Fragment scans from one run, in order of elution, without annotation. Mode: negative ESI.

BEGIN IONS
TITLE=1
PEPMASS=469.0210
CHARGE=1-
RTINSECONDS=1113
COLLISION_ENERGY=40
112.9837 647
164.9984 274
170.9853 241
226.9915 523
233.0212 292
257.0013 424
257.9959 336
264.9920 999
277.0031 246
290.0334 335
291.0422 280
294.9954 532
304.9987 430
319.9852 378
324.9788 240
328.9743 372
379.2819 375
388.9906 500
END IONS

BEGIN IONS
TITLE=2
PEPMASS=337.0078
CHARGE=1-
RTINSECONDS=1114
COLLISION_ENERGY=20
137.0003 139
165.1343 114
184.9515 94
193.0025 338
204.1094 150
207.9319 89
209.1670 104
210.1033 178
228.9917 941
235.0011 999
252.0940 149
254.0232 240
254.2182 84
267.1215 119
268.9715 357
271.8299 101
292.0546 84
296.9698 938
END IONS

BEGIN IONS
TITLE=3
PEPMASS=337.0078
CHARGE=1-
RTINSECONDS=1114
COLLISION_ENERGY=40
138.9955 770
144.9500 151
165.9891 999
171.0025 92
173.0005 197
190.1939 98
195.9084 112
204.2227 359
209.1928 661
226.9788 192
228.9944 821
229.1236 404
242.8622 277
269.1254 105
273.3109 196
305.6855 85
322.2744 98
332.0401 112
END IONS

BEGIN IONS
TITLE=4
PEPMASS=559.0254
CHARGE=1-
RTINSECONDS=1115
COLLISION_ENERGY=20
183.0062 608
285.0119 450
290.9471 400
300.9919 728
331.0170 921
352.9764 690
355.0134 471
373.0360 418
375.0152 973
390.9748 650
391.0138 513
394.9943 480
409.0219 408
418.9672 975
429.0117 999
510.9887 533
511.0158 599
521.0120 560
END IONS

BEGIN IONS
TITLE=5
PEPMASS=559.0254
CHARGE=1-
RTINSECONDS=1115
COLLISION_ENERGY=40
100.9323 366
127.0009 349
128.0764 334
129.9874 294
173.0011 412
266.9922 326
278.0114 335
290.9773 309
299.0067 450
300.0739 341
304.9806 325
326.9833 778
334.9596 306
342.9822 453
377.0139 272
378.9996 603
414.9927 999
446.0121 298
END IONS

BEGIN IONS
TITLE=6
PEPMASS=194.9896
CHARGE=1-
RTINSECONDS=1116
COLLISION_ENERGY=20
101.0264 500
102.9999 389
104.0541 389
108.0568 333
115.9555 557
125.9482 389
130.0031 999
131.8484 803
145.8135 622
145.9647 894
148.1387 555
159.9223 402
160.1552 278
164.9780 278
165.8820 580
169.1058 278
179.0708 358
182.0223 500
END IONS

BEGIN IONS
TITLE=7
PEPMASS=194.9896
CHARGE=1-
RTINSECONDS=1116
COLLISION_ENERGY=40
100.0255 192
100.9670 411
108.8939 286
118.1017 137
126.1005 137
137.0206 164
152.1711 999
163.8812 141
164.9598 164
171.1752 171
172.0270 165
173.1826 192
173.8879 439
END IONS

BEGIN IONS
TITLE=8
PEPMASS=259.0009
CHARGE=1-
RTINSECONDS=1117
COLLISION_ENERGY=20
100.9420 42
108.9918 245
116.8819 50
126.0263 57
128.8936 572
128.9955 999
137.9746 27
157.9671 27
163.1423 47
171.0027 317
185.1499 28
188.9959 776
189.0412 23
189.8345 27
207.8567 23
212.9704 84
232.8153 98
234.1263 142
END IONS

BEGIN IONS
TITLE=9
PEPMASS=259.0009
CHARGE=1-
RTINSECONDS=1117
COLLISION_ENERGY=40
110.9674 40
114.9978 999
116.9942 735
122.0997 55
126.1473 47
133.8807 55
137.0450 40
149.0981 63
153.1790 57
153.9985 79
155.2002 55
219.0612 40
247.2974 71
254.8848 68
END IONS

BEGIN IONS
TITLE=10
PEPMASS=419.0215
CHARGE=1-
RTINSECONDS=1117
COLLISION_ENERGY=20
113.0622 399
164.0386 561
182.9863 566
224.9910 365
226.9901 476
228.9799 355
234.9982 999
235.0159 538
246.9978 302
255.0028 631
266.9800 295
295.0561 374
308.9963 673
314.9895 405
318.9863 400
339.1838 614
398.9886 439
402.9463 517
END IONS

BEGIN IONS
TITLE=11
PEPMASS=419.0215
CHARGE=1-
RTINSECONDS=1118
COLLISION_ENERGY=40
167.0279 336
171.2208 286
178.9907 999
188.9930 71
207.0447 564
213.8033 74
216.9857 654
217.0233 489
218.9850 638
234.9998 719
238.0902 138
253.0439 267
261.1491 74
266.9798 160
288.9871 744
292.2328 74
295.1165 246
347.2697 241
END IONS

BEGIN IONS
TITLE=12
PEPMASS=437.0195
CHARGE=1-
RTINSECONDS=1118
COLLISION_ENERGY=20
112.9861 359
188.9604 165
192.9901 751
217.0074 596
224.9948 215
227.0051 732
252.9835 272
254.9884 424
266.9857 353
268.9836 999
282.9355 158
290.9861 825
292.9998 415
335.0110 525
337.0127 141
353.9922 477
354.0154 427
356.9594 429
END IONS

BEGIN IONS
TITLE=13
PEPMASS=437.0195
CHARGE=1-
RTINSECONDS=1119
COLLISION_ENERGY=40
139.0148 243
205.1602 999
216.9828 243
218.9842 552
219.1898 267
222.9986 947
230.9835 671
234.9800 967
240.9852 441
242.9862 245
252.9875 750
264.9899 290
266.9831 327
272.9906 947
283.0010 539
288.9859 722
292.9823 234
306.9825 836
END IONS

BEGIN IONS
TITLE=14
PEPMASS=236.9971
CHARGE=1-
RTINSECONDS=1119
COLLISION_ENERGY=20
104.8785 47
108.9884 304
136.8660 54
139.1327 68
139.8965 54
144.9890 470
147.1305 33
153.8648 71
165.0524 808
166.9906 483
167.0170 48
172.9995 247
192.9657 46
197.8353 43
208.1074 29
216.9847 999
217.0538 29
221.7607 43
END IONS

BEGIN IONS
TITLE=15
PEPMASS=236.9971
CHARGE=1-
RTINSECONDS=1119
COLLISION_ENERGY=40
102.8835 122
106.9832 999
107.0069 124
110.9381 82
119.8590 93
122.0267 94
123.8305 153
127.0593 152
127.9185 153
131.9727 163
142.1135 144
199.9124 103
203.0627 369
216.1277 102
220.7936 153
225.8749 102
233.0055 454
234.2434 239
END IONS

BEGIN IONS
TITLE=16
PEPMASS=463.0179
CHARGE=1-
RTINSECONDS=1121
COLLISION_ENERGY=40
118.9931 390
143.0116 478
152.9941 988
156.9824 798
202.9914 815
205.0097 559
207.0053 574
210.9939 443
228.9921 425
231.0064 532
248.9961 398
263.0049 430
290.9830 999
299.0051 372
322.9779 584
356.9716 275
371.9711 926
442.9734 653
END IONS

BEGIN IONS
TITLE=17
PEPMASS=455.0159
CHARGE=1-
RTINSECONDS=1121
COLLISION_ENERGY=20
111.0418 827
119.0879 998
137.0245 999
201.1121 799
217.0185 612
253.0084 485
261.0173 434
266.9786 749
277.0081 521
285.0152 319
288.9880 514
290.9911 429
304.9799 877
310.9892 819
312.9858 640
329.0011 344
369.3013 388
430.5179 648
END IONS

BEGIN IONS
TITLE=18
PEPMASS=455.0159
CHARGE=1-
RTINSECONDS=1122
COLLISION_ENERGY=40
103.0007 247
164.9944 310
184.9994 436
214.9922 999
223.0144 655
254.9821 669
266.9850 567
271.0001 439
271.0886 227
280.9967 613
290.9922 416
296.1268 93
319.9755 204
320.9968 450
326.9847 330
339.0198 152
339.8280 110
410.8908 163
END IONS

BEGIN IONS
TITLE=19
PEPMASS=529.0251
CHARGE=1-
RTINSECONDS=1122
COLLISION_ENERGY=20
175.0002 568
181.0120 579
198.9972 564
244.9769 826
258.9828 505
286.9926 578
300.9933 589
305.0177 543
312.1627 744
313.9976 484
325.0267 999
334.9937 568
346.9974 508
384.9906 659
405.9727 636
425.0030 622
425.0204 548
440.9814 467
END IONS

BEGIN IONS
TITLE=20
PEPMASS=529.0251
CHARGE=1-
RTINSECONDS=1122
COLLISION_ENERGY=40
112.9830 420
113.0246 475
140.9980 999
167.0340 407
208.9850 623
231.0152 552
240.9912 522
244.9805 788
249.0127 596
255.0008 437
257.0071 771
260.9789 508
285.0196 382
288.9911 413
296.9871 683
340.9964 559
345.0012 810
439.3783 562
END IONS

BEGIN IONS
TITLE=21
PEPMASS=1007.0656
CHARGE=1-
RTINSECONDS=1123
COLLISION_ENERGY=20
191.0139 550
216.1336 644
227.0896 753
278.0207 647
312.8869 570
321.0149 999
368.0066 776
371.0096 539
426.9813 546
473.0009 521
504.9966 889
574.9980 549
641.0320 903
642.9980 819
768.0475 523
886.0047 644
901.0380 697
987.0594 515
END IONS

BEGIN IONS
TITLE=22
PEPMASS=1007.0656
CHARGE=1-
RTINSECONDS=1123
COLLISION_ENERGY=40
120.9881 821
209.0015 939
233.0665 719
259.1143 999
270.9720 732
277.0091 669
318.0391 674
336.9889 712
402.9754 702
440.9802 960
451.0034 876
476.0301 893
549.9875 895
568.9934 818
581.0037 902
702.9614 899
783.0029 719
927.1678 766
END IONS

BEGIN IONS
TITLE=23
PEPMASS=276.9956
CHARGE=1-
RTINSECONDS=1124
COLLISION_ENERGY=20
101.1383 65
105.0174 55
122.1497 60
140.9973 588
145.0463 95
146.9858 414
156.0069 60
163.9970 999
195.0820 75
201.8161 125
209.0715 75
221.8435 55
222.8181 65
228.9052 55
256.9576 702
261.3064 94
266.9170 85
271.9904 55
END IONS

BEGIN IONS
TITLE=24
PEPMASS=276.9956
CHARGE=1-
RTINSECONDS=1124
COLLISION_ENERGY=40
110.9930 52
116.9951 647
128.1152 57
130.9884 999
140.9949 940
141.0255 62
147.0473 303
159.8875 215
167.1014 57
168.9902 747
176.1416 61
186.1783 38
194.2138 113
228.8052 57
241.7846 42
250.1651 47
269.9415 47
275.2109 67
END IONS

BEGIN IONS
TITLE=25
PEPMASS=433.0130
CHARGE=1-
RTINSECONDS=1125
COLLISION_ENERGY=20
101.0585 866
120.0345 542
149.0607 287
157.0917 196
165.0225 380
185.0751 321
227.0485 539
231.0055 446
244.9851 520
250.9959 281
268.9786 502
269.0183 419
271.1902 522
281.0216 374
293.0067 406
308.9984 999
373.0050 446
387.1905 203
END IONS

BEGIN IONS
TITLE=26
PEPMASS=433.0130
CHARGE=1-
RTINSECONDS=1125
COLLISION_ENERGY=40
116.9933 571
121.9337 175
130.9923 553
132.9921 217
180.0228 313
184.9980 544
190.9913 879
208.9821 751
209.0008 953
215.0049 764
221.1021 999
224.0347 103
229.0051 540
240.9898 223
252.0000 294
268.9832 323
297.1593 109
425.3145 121
END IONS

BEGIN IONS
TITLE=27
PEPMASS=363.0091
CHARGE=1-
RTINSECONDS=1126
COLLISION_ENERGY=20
116.9952 819
133.0894 121
146.9820 291
154.9916 580
194.9895 447
195.0189 129
197.0049 674
198.9976 640
204.9895 130
213.0157 165
219.0064 999
232.9749 247
238.9916 263
256.9651 752
294.9733 176
318.2488 159
323.0681 307
323.3936 195
END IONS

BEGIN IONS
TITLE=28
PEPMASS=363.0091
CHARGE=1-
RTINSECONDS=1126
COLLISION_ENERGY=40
105.9565 81
111.0213 680
140.9963 999
181.9902 578
182.0189 64
188.9954 337
194.0119 116
201.9964 70
203.0135 456
206.9887 102
216.9875 260
222.9998 212
228.9862 310
241.9840 481
246.7728 67
291.1892 76
302.9872 261
307.8900 157
END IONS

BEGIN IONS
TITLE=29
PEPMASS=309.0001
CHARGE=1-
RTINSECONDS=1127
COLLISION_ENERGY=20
122.8346 104
150.9633 62
163.8011 67
186.0643 80
190.1460 58
196.9862 680
204.9889 999
205.1040 93
209.0193 612
219.8183 69
224.2216 58
240.9898 691
260.0154 71
265.8466 68
284.1472 54
284.9858 84
289.0084 658
289.0423 77
END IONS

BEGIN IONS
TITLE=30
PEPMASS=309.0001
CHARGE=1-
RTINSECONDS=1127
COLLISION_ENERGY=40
124.0126 403
125.9092 451
128.8284 493
148.9283 538
153.0290 538
158.0371 539
159.9352 414
179.2188 999
190.8370 448
209.0513 403
221.2277 545
230.0006 855
240.9420 403
255.2213 618
281.9072 749
293.3275 549
300.0043 407
305.9104 674
END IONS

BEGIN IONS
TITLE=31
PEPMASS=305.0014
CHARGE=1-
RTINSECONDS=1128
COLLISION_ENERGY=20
102.0011 612
142.1423 64
168.0556 69
173.1504 74
178.9875 769
179.7917 78
187.0378 584
188.9921 272
209.1623 135
216.9929 562
220.9805 591
221.2382 999
227.1775 68
246.7237 106
256.9815 642
265.0044 576
269.8845 92
273.8974 66
END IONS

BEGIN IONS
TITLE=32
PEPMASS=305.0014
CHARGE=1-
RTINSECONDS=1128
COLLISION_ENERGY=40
115.9105 87
121.1412 105
125.1300 76
143.0725 117
170.9843 82
171.1389 210
174.2273 76
176.9973 999
177.0287 77
179.7917 99
189.0354 83
191.9047 163
249.0162 64
252.2232 85
280.2574 111
286.9908 76
287.7274 70
295.3555 99
END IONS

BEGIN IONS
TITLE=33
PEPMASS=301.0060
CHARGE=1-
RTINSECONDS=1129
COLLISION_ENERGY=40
116.9926 299
128.9935 242
141.9353 34
150.9975 51
157.0033 205
161.0003 462
161.0249 49
166.9937 999
185.0119 563
191.2118 150
210.1638 34
220.9952 296
229.9268 37
233.8179 54
240.9855 260
271.7051 90
271.9790 47
277.1638 47
END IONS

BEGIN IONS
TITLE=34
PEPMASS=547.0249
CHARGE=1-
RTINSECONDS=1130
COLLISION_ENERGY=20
123.1140 405
143.0688 496
264.9893 448
288.9897 389
334.9792 453
365.0125 398
372.9922 480
373.0108 527
375.0036 373
382.9893 988
395.1538 530
403.0001 968
419.0416 673
426.9997 386
433.0296 569
442.9895 999
507.0068 785
547.0236 507
END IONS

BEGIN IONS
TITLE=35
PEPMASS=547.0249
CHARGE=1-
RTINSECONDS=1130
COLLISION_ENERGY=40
111.0803 414
118.9937 999
179.1454 874
183.0063 488
186.9956 647
201.9960 599
245.0383 771
252.9854 628
288.9839 557
290.9914 791
304.9758 483
310.9786 464
323.0056 446
332.9984 934
342.9791 502
362.9802 748
375.9801 543
400.9880 429
END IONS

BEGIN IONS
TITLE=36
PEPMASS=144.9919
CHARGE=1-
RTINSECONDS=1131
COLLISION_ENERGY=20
100.9391 448
101.1068 278
103.8893 388
108.1436 610
110.9809 536
116.9497 388
117.1114 499
121.9670 335
122.8500 999
125.8307 390
129.9595 720
131.9428 357
138.8499 278
142.0512 926
END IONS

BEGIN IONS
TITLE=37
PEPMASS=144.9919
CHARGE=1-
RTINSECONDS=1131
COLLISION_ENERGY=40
104.0824 365
107.0257 605
107.1084 999
110.1409 512
111.0370 322
120.1026 556
123.8793 272
129.1089 426
133.1175 320
142.8148 636
END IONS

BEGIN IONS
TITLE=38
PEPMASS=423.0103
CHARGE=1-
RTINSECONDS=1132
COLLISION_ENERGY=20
116.9954 374
164.9931 360
197.0015 183
199.0017 470
201.0124 194
213.0120 683
224.0147 708
248.9900 276
256.0593 379
278.9860 999
286.9892 249
302.9817 284
313.7870 188
318.9843 428
319.0000 442
337.3058 528
339.0347 579
379.3246 353
END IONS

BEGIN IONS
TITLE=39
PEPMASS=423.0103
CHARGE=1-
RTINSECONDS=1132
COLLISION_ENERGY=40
103.8698 99
153.8046 353
178.9911 882
185.9936 745
197.0000 353
228.9913 999
229.0110 877
230.9847 701
246.9815 415
251.1559 89
251.7899 121
271.9912 312
275.0126 693
278.9834 828
290.0269 357
309.3237 418
314.9900 312
323.9874 321
END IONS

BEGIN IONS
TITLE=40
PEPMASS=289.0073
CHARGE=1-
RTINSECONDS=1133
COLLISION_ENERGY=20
110.0354 75
134.1544 57
147.1854 45
177.0795 48
185.0043 999
199.1134 59
200.2239 70
200.9949 889
208.9761 315
215.9642 66
220.9072 123
225.0113 530
226.2094 67
240.9798 242
248.9550 435
248.9954 55
261.9587 79
274.1564 45
END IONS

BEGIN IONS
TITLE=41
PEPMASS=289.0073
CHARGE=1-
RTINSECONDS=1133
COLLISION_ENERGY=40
100.0434 78
120.9270 50
133.0775 65
143.1016 42
156.1720 42
180.8749 54
181.2037 36
187.0364 757
198.9420 38
203.1423 48
208.9883 999
217.7458 83
223.0674 116
223.7481 46
230.0691 38
266.2356 39
268.0371 34
270.9008 57
END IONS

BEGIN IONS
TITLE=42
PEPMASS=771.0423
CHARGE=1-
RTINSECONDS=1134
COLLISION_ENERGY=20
143.0700 843
162.0549 799
180.9877 599
239.0907 601
253.2159 729
377.9963 897
416.9907 631
465.0584 513
507.0040 538
547.0161 542
554.9929 742
560.9889 516
566.9974 669
604.9715 501
647.0081 796
665.0764 576
710.9983 648
711.0627 999
END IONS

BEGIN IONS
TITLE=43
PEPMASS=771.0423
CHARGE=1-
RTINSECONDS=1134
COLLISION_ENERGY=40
159.8924 546
240.9908 509
288.9929 961
294.9753 655
366.9963 780
393.0088 753
419.0070 536
420.9963 596
424.0003 556
428.9774 611
466.9838 588
477.0025 574
481.0199 603
487.0703 587
493.0298 626
524.9998 627
525.0185 624
551.7789 999
END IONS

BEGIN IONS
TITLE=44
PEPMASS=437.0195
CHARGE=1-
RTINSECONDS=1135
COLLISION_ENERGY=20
194.9825 775
235.9892 832
252.9897 544
266.9821 789
272.9926 999
283.0350 458
293.0015 438
306.9813 574
346.9341 370
353.0209 317
356.9946 299
357.9875 248
365.3415 336
369.9909 482
391.9944 381
396.9950 709
397.0222 430
417.0745 619
END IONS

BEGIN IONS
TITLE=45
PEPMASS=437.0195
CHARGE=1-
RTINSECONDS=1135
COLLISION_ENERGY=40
111.1216 438
112.9812 618
116.9962 770
165.0908 812
170.9886 498
212.9910 354
223.0002 999
224.9932 815
241.0004 502
252.9868 745
254.9844 326
255.0031 420
268.9868 551
272.9898 318
276.9829 301
280.9980 491
290.9870 345
296.9836 367
END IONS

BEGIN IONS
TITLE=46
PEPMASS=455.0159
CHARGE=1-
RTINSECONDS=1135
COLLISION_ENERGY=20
118.9929 281
216.9890 238
226.9964 249
246.9957 478
270.9977 272
283.1873 230
290.9854 980
301.0118 303
310.9903 630
315.0029 250
326.9843 586
330.9992 999
335.2035 266
354.9785 334
359.0365 225
370.9731 287
414.9745 217
437.3192 257
END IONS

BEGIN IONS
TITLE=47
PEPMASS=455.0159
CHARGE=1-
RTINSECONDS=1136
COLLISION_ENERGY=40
109.0061 999
109.9961 997
115.0190 880
139.1087 372
166.9915 718
180.9868 819
181.0083 302
191.0161 315
193.8078 267
204.9897 355
216.9888 634
254.0017 412
254.9850 395
272.9786 371
290.9858 242
296.9903 401
326.9817 469
373.3474 791
END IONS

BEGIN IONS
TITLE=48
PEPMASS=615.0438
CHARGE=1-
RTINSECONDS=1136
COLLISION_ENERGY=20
100.9312 719
112.9827 763
162.9973 569
240.9991 785
241.7413 592
242.9959 743
276.9908 664
301.1621 681
343.1746 864
390.9910 914
402.9708 618
417.9886 672
424.9953 645
430.9726 950
431.0051 815
440.9727 999
442.9976 599
454.9975 592
END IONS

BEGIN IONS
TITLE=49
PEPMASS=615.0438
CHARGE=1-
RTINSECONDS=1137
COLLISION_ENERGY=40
112.9842 709
114.0627 421
131.0122 688
154.9935 595
182.9799 452
276.9914 679
293.0030 553
308.9942 489
345.0138 601
362.9862 999
370.9867 594
379.0056 470
384.2374 679
390.9924 617
391.0278 424
396.0036 486
415.0195 612
426.9810 457
END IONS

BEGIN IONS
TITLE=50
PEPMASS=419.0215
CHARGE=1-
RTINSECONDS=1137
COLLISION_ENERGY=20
163.0146 657
192.9870 488
228.9897 633
234.9958 322
251.0094 290
255.0033 999
266.9879 464
274.9962 555
294.9937 330
304.9998 340
327.9938 424
335.0249 516
347.0107 289
350.9794 256
378.9806 294
379.0243 328
391.0042 462
399.0285 401
END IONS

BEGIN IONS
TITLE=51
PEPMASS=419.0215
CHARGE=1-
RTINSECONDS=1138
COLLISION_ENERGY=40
117.9910 649
180.2302 81
186.0076 428
209.0045 138
209.9821 806
214.9663 397
214.9947 754
215.0251 81
228.9878 667
235.0049 451
242.9875 907
244.9851 999
246.9969 140
271.3143 128
288.2430 277
290.9779 639
332.9739 444
411.2010 82
END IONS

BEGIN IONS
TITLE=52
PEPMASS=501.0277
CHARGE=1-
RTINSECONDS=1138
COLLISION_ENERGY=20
172.9995 495
214.9884 718
217.0237 531
243.0026 500
243.0251 692
255.1944 472
269.0177 650
282.9769 772
287.1843 489
290.9912 844
296.9938 999
308.9774 723
318.9791 432
323.0067 467
356.9978 477
361.9946 507
379.0051 523
383.1674 448
END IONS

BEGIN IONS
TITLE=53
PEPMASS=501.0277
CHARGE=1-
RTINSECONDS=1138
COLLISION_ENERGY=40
104.9965 746
113.0557 588
143.0111 999
143.0689 536
189.0581 810
203.0669 507
229.0247 974
238.0542 559
256.9926 711
267.0043 707
278.9627 727
290.9825 787
300.9957 873
302.9812 545
305.9778 879
324.9906 695
336.9834 790
350.0168 530
END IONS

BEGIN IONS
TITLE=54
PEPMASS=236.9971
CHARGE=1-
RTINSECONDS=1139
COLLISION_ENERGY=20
100.8518 38
102.9968 550
104.9936 999
105.0346 40
127.9222 38
128.9930 183
141.9891 112
148.9967 577
160.1639 69
165.8628 37
170.9845 236
177.8332 118
178.8680 42
212.8436 46
215.7650 73
216.9855 540
231.7809 54
236.9970 608
END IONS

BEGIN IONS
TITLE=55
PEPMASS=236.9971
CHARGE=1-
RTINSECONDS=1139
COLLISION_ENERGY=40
102.8623 570
108.9658 334
113.8499 855
131.1274 524
133.9733 332
145.1175 478
153.1282 999
154.9015 475
159.0527 618
180.8509 475
191.0195 380
194.8781 522
206.9604 380
223.0673 485
223.7481 429
223.7896 570
223.8677 439
227.2041 522
END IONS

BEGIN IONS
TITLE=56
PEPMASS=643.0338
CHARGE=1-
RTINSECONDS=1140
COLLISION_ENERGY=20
112.9823 650
195.0202 603
243.1191 613
260.0283 540
279.0033 579
304.7826 552
373.0125 672
381.0144 590
399.0231 792
412.9833 517
429.0068 515
452.9748 509
458.4516 635
459.0043 999
478.9998 644
482.9667 725
499.0084 969
585.2789 530
END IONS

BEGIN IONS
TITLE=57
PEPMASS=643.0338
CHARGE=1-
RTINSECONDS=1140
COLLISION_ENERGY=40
108.9900 660
130.9928 762
160.9839 530
190.0655 833
218.9950 747
223.0003 613
253.0070 627
299.1421 567
316.9759 661
339.0268 741
346.9886 519
359.0083 583
368.9976 563
373.0236 999
376.9964 558
388.9828 546
431.0132 827
445.3905 797
END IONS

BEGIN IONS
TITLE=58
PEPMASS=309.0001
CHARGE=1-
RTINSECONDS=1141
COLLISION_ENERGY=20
120.8773 49
142.1010 54
151.8360 89
164.1395 84
164.1662 168
181.1384 50
182.9859 999
193.0623 49
199.9292 57
209.0312 59
233.1751 54
268.9838 963
269.0511 90
276.2096 75
279.7045 54
295.9294 45
300.6912 74
301.0530 49
END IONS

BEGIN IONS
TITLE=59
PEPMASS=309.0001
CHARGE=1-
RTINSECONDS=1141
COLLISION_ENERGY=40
110.1035 142
123.1464 65
123.9894 56
144.1641 80
147.8948 48
176.9928 60
180.0109 194
205.0069 795
221.9915 872
222.0611 52
227.2407 72
229.1946 53
232.2171 335
237.9722 60
240.9890 424
252.7207 999
285.7729 56
304.9747 72
END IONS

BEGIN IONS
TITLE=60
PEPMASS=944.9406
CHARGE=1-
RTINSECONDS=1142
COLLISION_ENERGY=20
218.9839 79
240.9905 119
242.9818 103
326.0124 74
331.0562 84
340.9973 90
388.9992 95
432.0457 84
473.2787 160
719.0628 101
749.0638 81
783.0576 77
841.0247 79
880.9473 999
881.9406 99
884.6973 170
898.0723 81
927.0345 150
END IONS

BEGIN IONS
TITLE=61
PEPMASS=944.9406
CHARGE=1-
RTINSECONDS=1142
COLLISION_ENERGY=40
112.9877 481
117.0177 433
118.9918 648
146.9838 541
170.9849 382
242.9904 460
281.2494 309
330.9767 390
334.9955 591
337.0079 517
371.9963 579
414.9725 326
446.0265 641
493.0069 323
499.0049 358
758.0455 495
880.9373 999
885.8918 368
END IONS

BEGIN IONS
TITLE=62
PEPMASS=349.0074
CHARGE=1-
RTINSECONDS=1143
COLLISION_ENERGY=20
109.0710 111
128.9977 899
144.9839 193
153.0905 784
168.9925 967
172.9860 274
177.1661 234
202.9884 218
205.0082 351
205.0393 109
236.9974 999
240.9911 468
244.9902 571
248.9733 143
260.2108 165
268.9798 595
281.0156 573
296.9960 519
END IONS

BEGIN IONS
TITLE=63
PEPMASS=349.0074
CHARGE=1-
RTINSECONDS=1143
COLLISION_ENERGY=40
140.9946 999
155.1830 120
173.0223 200
193.0046 343
211.7972 179
216.9853 869
217.0333 66
220.9955 735
222.9956 387
223.1554 116
233.0105 362
240.9854 326
243.7673 148
248.9788 633
252.9932 162
259.9830 212
312.0031 65
335.3617 132
END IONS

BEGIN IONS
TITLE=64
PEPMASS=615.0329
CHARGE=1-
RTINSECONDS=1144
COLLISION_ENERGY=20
113.0648 482
145.0527 382
181.0847 373
349.0056 413
364.9766 999
366.9784 408
384.9857 428
390.9962 566
408.9787 478
411.0052 637
413.0196 406
430.9804 459
431.0026 559
451.0389 397
453.0586 385
476.9980 530
490.9960 464
549.0317 559
END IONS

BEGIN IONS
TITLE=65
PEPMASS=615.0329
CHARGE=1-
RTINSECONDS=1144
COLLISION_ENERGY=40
121.0618 659
176.9943 535
229.9936 586
292.9863 451
301.0301 505
314.9907 548
316.9821 666
333.9895 444
341.0034 999
364.9844 819
370.9920 540
376.9846 448
378.9788 492
381.0100 454
384.9957 484
388.0357 481
418.0217 558
429.0180 649
END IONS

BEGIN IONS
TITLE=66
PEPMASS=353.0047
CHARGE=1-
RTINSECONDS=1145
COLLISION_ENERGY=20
111.8444 149
121.9346 86
132.8849 191
152.0545 99
191.0339 80
194.8393 93
199.1957 80
228.9962 578
231.0405 80
248.9930 858
249.0363 999
257.7443 74
266.9841 658
267.8379 80
270.2559 74
282.1679 491
309.2828 697
313.3680 106
END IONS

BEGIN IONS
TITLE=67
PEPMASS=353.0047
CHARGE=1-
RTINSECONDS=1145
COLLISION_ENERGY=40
108.9223 49
112.0394 328
117.0168 450
140.9972 999
176.0955 67
180.1695 54
197.0052 244
198.0025 73
198.9814 935
228.9788 106
234.7705 99
262.2008 64
276.7642 85
293.2143 121
303.7252 54
308.8740 52
311.8680 85
322.2182 54
END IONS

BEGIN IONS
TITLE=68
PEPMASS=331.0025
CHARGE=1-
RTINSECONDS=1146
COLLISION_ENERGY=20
100.0469 185
115.9442 146
116.8482 338
137.0189 999
142.1301 174
179.8756 92
195.0047 623
209.8864 93
226.8007 164
226.9910 549
260.9695 314
286.9907 367
290.9860 849
296.9530 192
310.9931 101
311.7268 100
315.7233 100
316.0199 101
END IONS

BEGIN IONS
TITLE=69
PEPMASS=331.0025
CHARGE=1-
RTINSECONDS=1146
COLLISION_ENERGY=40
108.9925 999
109.8823 75
113.0426 63
117.8623 89
130.9962 457
136.0502 39
147.0041 126
174.8426 41
178.9487 41
178.9910 565
183.0128 104
192.9897 393
194.1702 59
235.2982 43
241.9901 238
247.1881 55
292.1556 51
295.2300 43
END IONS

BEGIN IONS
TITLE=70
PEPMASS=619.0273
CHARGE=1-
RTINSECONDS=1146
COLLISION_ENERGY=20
146.9862 613
157.0481 537
184.9996 488
220.9886 485
256.9975 534
293.0070 896
355.0020 993
357.0271 508
384.9890 515
427.0246 900
434.9864 651
468.9752 598
472.9706 983
474.9998 621
494.9699 474
495.0054 698
518.9924 511
619.0237 999
END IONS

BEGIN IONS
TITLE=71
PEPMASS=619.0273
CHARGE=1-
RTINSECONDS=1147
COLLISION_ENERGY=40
144.9863 495
178.9945 629
204.9919 450
234.9970 381
254.9876 605
264.9863 353
275.0098 608
290.9870 414
291.0166 415
294.9959 378
325.7359 473
345.0130 359
359.0050 360
364.9934 429
395.0107 435
414.9788 999
423.8112 396
476.0001 359
END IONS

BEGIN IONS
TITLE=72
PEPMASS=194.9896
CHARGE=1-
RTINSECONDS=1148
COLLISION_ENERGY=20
105.1208 240
112.8431 537
112.8762 240
119.9302 286
148.1529 307
167.7898 230
171.1071 270
171.8944 345
172.9676 307
175.0129 422
177.0703 384
178.1035 384
181.9988 659
183.1074 422
183.9835 345
185.0748 389
190.9522 345
192.2468 999
END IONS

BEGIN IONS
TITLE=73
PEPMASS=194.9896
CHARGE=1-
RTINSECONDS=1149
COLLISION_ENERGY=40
103.9264 375
109.9224 450
124.1211 500
125.0058 378
141.1292 528
142.1114 351
145.1087 999
151.0658 632
151.8660 382
164.1394 322
192.9617 640
193.1734 312
END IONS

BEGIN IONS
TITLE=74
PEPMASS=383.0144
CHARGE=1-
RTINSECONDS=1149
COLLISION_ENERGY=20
110.9873 308
211.1168 86
227.0102 70
237.8918 69
244.9802 999
252.2701 72
259.8096 683
294.9737 171
295.7318 186
302.9807 196
303.0115 163
321.8315 79
322.9861 752
337.3122 149
343.0067 118
345.0596 446
362.9931 72
366.3057 142
END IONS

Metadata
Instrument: Agilent 6560 Ion Mobility
Preparation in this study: Cell lysis, methanol protein precipitation, MTBE liquid-liquid extraction with SPLASH LIPIDOMIX; hydrophobic phase analysed by reversed-phase LC-MS (Hypersil GOLD aQ) on Agilent 6560 ion mobility, negative mode.
Sample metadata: run type: pooled QC; method: negative mode, DDA, reversed phase lipidomics; chromatography: Reversed phase; Thermo Hypersil GOLD aQ (100 x 2.1mm,1.9um); material: Kidney
Dataset: Hypertonic stress promotes intracellular lipid accumulation via glutamine anaplerosis
Repository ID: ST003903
